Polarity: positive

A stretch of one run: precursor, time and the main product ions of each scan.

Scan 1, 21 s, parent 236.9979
{"Mz": [236.9981, 218.9879, 190.9925, 177.0694, 176.0659, 174.9972, 156.9873, 147.0027, 146.0600, 132.9872, 131.0081, 103.0130, 62.9821],
 "abundance": [27, 2, 2, 3, 16, 2, 4, 10, 6, 100, 4, 21, 11]}

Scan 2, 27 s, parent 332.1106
{"Mz": [332.1112, 287.0610, 272.0798, 248.0784, 230.0698, 228.0906, 212.0680, 211.9964, 204.0901, 186.0798, 166.9628, 164.9202, 159.0058, 149.0597, 135.0027, 105.0337, 87.9772, 80.9479],
 "abundance": [25, 25, 9, 11, 26, 12, 45, 22, 39, 26, 12, 14, 12, 100, 49, 9, 11, 13]}

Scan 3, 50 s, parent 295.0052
{"Mz": [290.0001, 284.9938, 278.0376, 271.9893, 266.9840, 251.9863, 249.9743, 248.9738, 230.9639, 203.0227, 187.0274, 185.0120, 169.0169, 167.0015, 148.9909, 132.0801, 130.0650, 108.9432],
 "abundance": [3, 4, 3, 4, 100, 3, 5, 98, 15, 12, 10, 90, 9, 39, 5, 4, 22, 2]}

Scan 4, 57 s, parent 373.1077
{"Mz": [363.0190, 279.0646, 262.0585, 261.0545, 243.0449, 236.7392, 235.0756, 233.9600, 233.0601, 217.0649, 215.0490, 206.0475, 192.0333, 175.0343, 56.9653],
 "abundance": [9, 39, 4, 100, 4, 2, 14, 4, 2, 20, 5, 2, 10, 4, 4]}

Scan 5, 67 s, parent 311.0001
{"Mz": [305.9955, 288.9278, 287.9842, 242.0332, 241.1181, 237.8454, 224.0230, 224.0027, 206.0124, 205.8006, 198.0436, 196.0281, 180.0326, 178.0175, 164.9191, 56.9655],
 "abundance": [39, 20, 100, 25, 5, 4, 93, 7, 23, 4, 27, 18, 28, 20, 5, 5]}

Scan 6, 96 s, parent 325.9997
{"Mz": [320.9938, 302.9837, 298.9376, 292.9149, 274.9062, 256.8970, 247.1189, 241.0385, 226.9155, 223.0280, 205.0181, 134.0480],
 "abundance": [29, 49, 8, 15, 21, 6, 40, 43, 6, 100, 10, 7]}

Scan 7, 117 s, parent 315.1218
{"Mz": [250.9388, 232.9279, 216.1242, 168.1075, 150.0633, 149.0597, 142.1354, 128.9884, 105.0335, 86.0960, 84.9597],
 "abundance": [10, 11, 4, 2, 5, 100, 2, 3, 23, 3, 3]}

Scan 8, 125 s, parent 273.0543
{"Mz": [268.0488, 250.9383, 250.0382, 232.9284, 232.0271, 224.0591, 222.9445, 210.9211, 206.0489, 204.9334, 188.0382, 186.9222, 176.9381, 146.9837, 128.9735, 96.9834, 84.9597, 56.9654],
 "abundance": [100, 60, 64, 79, 7, 27, 5, 5, 94, 18, 5, 5, 18, 5, 20, 11, 21, 12]}

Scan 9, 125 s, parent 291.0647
{"Mz": [286.0596, 268.0489, 250.0389, 248.9014, 238.9173, 224.0599, 220.9616, 206.0487, 140.0684, 96.9839, 90.9851, 84.9598],
 "abundance": [6, 100, 66, 6, 5, 18, 4, 54, 6, 7, 4, 8]}

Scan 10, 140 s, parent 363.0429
{"Mz": [363.0432, 354.0630, 353.0592, 344.0538, 335.0476, 317.0338, 289.0956, 271.0861, 231.9952, 226.0498, 208.0392, 198.0545, 186.0522, 180.0445, 84.9595],
 "abundance": [52, 9, 100, 4, 29, 8, 4, 4, 2, 14, 28, 5, 3, 7, 8]}

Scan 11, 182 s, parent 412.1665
{"Mz": [412.1673, 353.1542, 352.1460, 339.1319, 338.1290, 326.1004, 325.0977, 309.1025, 240.1358, 192.0565, 191.0488, 134.9984],
 "abundance": [11, 6, 2, 3, 15, 12, 100, 13, 2, 44, 20, 2]}

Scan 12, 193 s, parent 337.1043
{"Mz": [337.1032, 269.8818, 250.0382, 202.1062, 151.8983, 123.1169, 102.9471, 97.0642, 84.0809],
 "abundance": [100, 7, 8, 11, 6, 13, 6, 8, 8]}

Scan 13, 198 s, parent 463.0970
{"Mz": [463.0982, 426.6756, 366.9253, 298.9329, 287.0644, 270.8812, 221.0037, 184.1332, 116.9928, 104.9922, 62.9821],
 "abundance": [100, 7, 9, 9, 28, 5, 9, 6, 6, 9, 18]}

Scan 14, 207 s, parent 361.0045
{"Mz": [361.0056, 342.1607, 317.0707, 308.1922, 299.1385, 299.0591, 265.0836, 262.7369, 254.2872],
 "abundance": [47, 11, 14, 11, 13, 48, 100, 10, 11]}

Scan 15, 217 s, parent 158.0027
{"Mz": [153.9557, 146.9613, 135.9453, 128.9508, 125.9608, 125.0025, 112.1120, 107.9504, 106.9919, 102.0912, 97.0076, 90.9480, 88.9684, 78.9972, 73.9451, 72.9373, 56.9653, 55.9349],
 "abundance": [11, 22, 12, 25, 8, 100, 4, 4, 35, 5, 39, 5, 4, 4, 4, 4, 7, 26]}

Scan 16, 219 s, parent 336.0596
{"Mz": [336.0620, 257.0907, 176.0696, 68.8952],
 "abundance": [100, 9, 10, 7]}

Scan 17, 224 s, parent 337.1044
{"Mz": [337.1045, 296.0201],
 "abundance": [100, 49]}

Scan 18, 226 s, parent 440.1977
{"Mz": [440.1968, 381.1835, 366.1620, 354.1338, 353.1296, 337.1354, 268.1665, 265.1542, 192.0565, 191.0486, 177.0552],
 "abundance": [14, 5, 20, 12, 100, 9, 6, 3, 37, 11, 14]}

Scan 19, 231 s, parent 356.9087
{"Mz": [288.9215, 220.9349, 185.0020, 165.2034, 158.9656, 90.9766],
 "abundance": [15, 51, 2, 2, 3, 100]}

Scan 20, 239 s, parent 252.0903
{"Mz": [247.0852, 229.0742, 228.9134, 210.9496, 203.0951, 117.9973, 84.9596, 80.9478, 56.9654],
 "abundance": [100, 45, 5, 6, 26, 7, 5, 11, 6]}

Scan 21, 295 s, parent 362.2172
{"Mz": [235.0617, 226.9520, 168.9819, 164.9205, 158.9641, 113.0598, 90.9766, 80.9477, 62.0127],
 "abundance": [4, 9, 4, 15, 43, 37, 100, 4, 3]}

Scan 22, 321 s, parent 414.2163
{"Mz": [414.2152, 288.9229, 220.9338, 122.9626, 90.9768, 80.9480],
 "abundance": [100, 5, 8, 2, 19, 12]}

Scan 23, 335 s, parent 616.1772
{"Mz": [616.1790, 558.1684, 557.1629, 442.3187, 278.8871, 139.9654, 103.9291, 90.9769, 76.0565, 59.0497],
 "abundance": [100, 10, 53, 6, 7, 6, 5, 7, 5, 11]}

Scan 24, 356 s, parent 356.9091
{"Mz": [306.9925, 288.9219, 220.9346, 158.9637, 119.0489, 110.9829, 90.9767],
 "abundance": [2, 21, 70, 2, 8, 2, 100]}

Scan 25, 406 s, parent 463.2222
{"Mz": [463.2210, 330.8332, 246.1479, 192.0222, 176.9921, 175.0761, 137.0215, 118.0318, 104.9922, 59.0496, 52.9064],
 "abundance": [100, 4, 3, 4, 28, 4, 3, 3, 7, 15, 3]}

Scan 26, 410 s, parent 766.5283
{"Mz": [660.2794, 583.4710, 361.7954, 184.0733, 146.9818, 124.9994, 104.1069, 95.0856, 86.0964, 81.0700, 71.0860, 57.0705],
 "abundance": [2, 7, 2, 100, 29, 3, 2, 3, 25, 3, 2, 2]}

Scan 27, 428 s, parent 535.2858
{"Mz": [475.3032, 467.2971, 399.2494, 369.2382, 327.2234, 262.9218, 194.9351, 135.0027, 127.1411, 116.9921, 113.0609, 104.9923, 104.1069],
 "abundance": [4, 8, 5, 11, 4, 16, 6, 6, 3, 8, 4, 100, 4]}

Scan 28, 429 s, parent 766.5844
{"Mz": [583.4702, 185.0773, 184.0733, 146.9820, 124.9999, 86.0965],
 "abundance": [3, 3, 100, 13, 5, 15]}

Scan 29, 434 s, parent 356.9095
{"Mz": [338.3418, 288.9215, 220.9550, 220.9345, 158.9644, 90.9766],
 "abundance": [3, 19, 3, 65, 2, 100]}

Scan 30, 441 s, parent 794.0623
{"Mz": [186.0782, 185.0767, 184.0733, 146.9821, 124.9997, 86.0965],
 "abundance": [3, 12, 100, 7, 5, 15]}

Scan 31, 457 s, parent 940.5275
{"Mz": [804.5481, 752.1168, 745.4730, 631.0901, 622.4878, 621.4838, 550.0087, 493.4157, 484.4150, 313.2731, 269.8466, 192.9741, 146.9818, 95.0858, 86.0966, 81.0700, 71.0859, 57.0705],
 "abundance": [6, 3, 6, 3, 3, 25, 3, 3, 3, 11, 3, 3, 100, 4, 49, 4, 5, 3]}

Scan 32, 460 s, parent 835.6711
{"Mz": [776.5918, 652.6041, 651.5400, 634.1641, 467.3968, 311.6630, 275.8517, 186.0772, 185.0772, 184.0735, 155.1914, 146.9818, 135.9679, 125.0000, 97.1016, 86.0964, 71.0732, 55.0544],
 "abundance": [12, 24, 3, 3, 4, 3, 3, 5, 21, 100, 3, 94, 3, 6, 3, 80, 4, 3]}

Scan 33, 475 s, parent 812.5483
{"Mz": [185.0770, 184.0733, 146.9818, 124.9999, 86.0965],
 "abundance": [4, 100, 13, 5, 17]}

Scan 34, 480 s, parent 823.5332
{"Mz": [522.9022, 478.3236, 322.8536, 275.6960, 265.3060, 185.0770, 184.0734, 146.9817, 124.9998, 95.0854, 86.0966, 81.0701, 51.9945],
 "abundance": [3, 3, 4, 3, 3, 5, 100, 49, 5, 5, 52, 4, 2]}

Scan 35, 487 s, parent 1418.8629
{"Mz": [185.0771, 184.0734, 146.9817, 125.0000, 86.0965],
 "abundance": [2, 100, 12, 2, 15]}

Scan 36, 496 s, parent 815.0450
{"Mz": [597.4870, 185.0770, 184.0735, 146.9818, 124.9998, 86.0966, 60.0813, 57.0704],
 "abundance": [3, 10, 100, 22, 5, 23, 3, 3]}

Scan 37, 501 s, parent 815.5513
{"Mz": [186.0783, 185.0770, 184.0735, 146.9819, 124.9997, 86.0966, 71.0857, 60.0813],
 "abundance": [3, 10, 100, 21, 5, 17, 2, 2]}

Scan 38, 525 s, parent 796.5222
{"Mz": [185.0763, 184.0735, 162.9559, 146.9819, 125.0000, 86.0965, 71.0733],
 "abundance": [2, 100, 11, 16, 5, 21, 2]}

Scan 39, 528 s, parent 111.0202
{"Mz": [106.0148, 98.0072, 97.0096, 89.0020, 88.0043, 87.0042, 70.0654],
 "abundance": [6, 12, 84, 19, 100, 23, 2]}
